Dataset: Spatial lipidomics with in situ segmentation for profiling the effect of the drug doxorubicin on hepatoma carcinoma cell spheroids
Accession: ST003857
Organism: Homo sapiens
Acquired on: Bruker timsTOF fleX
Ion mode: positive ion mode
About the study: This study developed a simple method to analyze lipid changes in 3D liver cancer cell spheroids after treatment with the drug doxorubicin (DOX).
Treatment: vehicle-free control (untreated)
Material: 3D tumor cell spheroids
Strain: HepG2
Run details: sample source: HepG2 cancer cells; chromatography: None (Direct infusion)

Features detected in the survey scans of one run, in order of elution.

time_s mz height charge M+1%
507 273.035 1.5e4 - -
507 433.233 3.7e3 1 34
507 395.111 1.4e4 1 16
508 433.233 6.7e3 1 29
508 357.973 4.1e3 1 30
508 362.973 3.7e3 1 18
508 361.967 8.8e3 - -
508 247.085 4.2e3 1 16
509 333.014 3.9e3 1 20
509 395.111 6.6e3 - -
510 311.240 4.0e3 1 21
511 732.544 1.2e4 1 44
511 706.529 7.9e3 - -
511 786.591 6.9e3 - -
511 758.559 6.2e3 1 48
511 754.526 6.1e3 1 38
511 808.572 3.8e3 - -
511 261.084 4.5e3 1 12
511 283.066 4.2e3 1 14
511 782.557 1.1e4 - -
511 788.605 4.9e3 1 41
511 810.588 4.3e3 1 47
512 760.575 1.7e4 1 40
512 761.579 7.0e3 1 45
512 783.560 4.7e3 1 67
512 734.560 9.2e3 1 39
513 756.541 5.5e3 1 44
514 273.035 1.1e4 1 18
514 788.605 4.7e3 - -
514 361.967 3.8e3 - -
514 706.529 6.7e3 1 38
514 728.510 4.7e3 1 41
515 457.014 3.5e3 - -
515 283.065 4.4e3 1 13
516 732.544 8.3e3 1 42
516 786.591 5.3e3 - -
516 758.559 3.6e3 1 56
516 357.973 5.1e3 1 21
516 247.085 3.5e3 - -
516 395.111 1.0e4 1 15
517 361.967 1.1e4 1 34
517 433.233 5.8e3 1 31
517 283.056 5.1e3 - -
517 247.085 4.9e3 1 19
517 357.973 4.4e3 - -
517 333.014 4.8e3 - -
518 247.084 4.1e3 1 18
518 357.973 4.0e3 1 24
518 733.548 6.0e3 - -
518 395.111 8.7e3 1 14
520 760.575 1.7e4 1 46
520 732.544 1.4e4 - -
520 786.591 7.0e3 1 48
520 758.560 6.9e3 - -
520 788.605 4.3e3 - -
520 707.532 3.8e3 - -
520 754.526 5.7e3 1 46
520 395.111 6.5e3 - -
520 311.240 3.8e3 1 15
521 810.587 3.8e3 - -
521 273.036 1.9e4 1 18
521 361.967 5.2e3 1 37
521 247.085 3.5e3 - -
521 283.066 3.5e3 - -
521 734.559 6.6e3 1 42
521 756.541 5.6e3 - -
522 283.066 4.5e3 - -
522 273.036 1.1e4 1 17
522 782.557 1.0e4 1 48
523 273.036 1.0e4 1 21
523 395.111 5.7e3 - -
523 754.526 5.6e3 1 41
523 728.511 5.5e3 1 40
523 261.084 4.0e3 - -
523 273.036 9.0e3 - -
523 311.240 3.7e3 - -
524 732.544 1.4e4 - -
524 706.529 1.0e4 - -
524 758.559 6.4e3 1 45
524 786.590 6.9e3 - -
524 808.572 3.8e3 - -
525 395.111 8.9e3 1 14
526 433.233 5.2e3 1 30
526 283.057 4.1e3 1 30
526 357.973 4.1e3 1 29
526 361.967 1.3e4 1 38
526 344.965 5.1e3 1 16
527 395.111 7.7e3 1 15
527 333.014 3.7e3 1 15
527 457.014 5.2e3 - -
527 361.967 4.4e3 - -
529 261.084 4.1e3 - -
529 760.575 1.7e4 1 42
529 782.557 1.1e4 1 44
529 732.544 1.1e4 1 44
529 706.529 8.2e3 1 39
529 786.590 5.5e3 1 52
529 758.559 5.1e3 1 49
529 788.605 4.0e3 1 38
529 808.572 3.9e3 - -
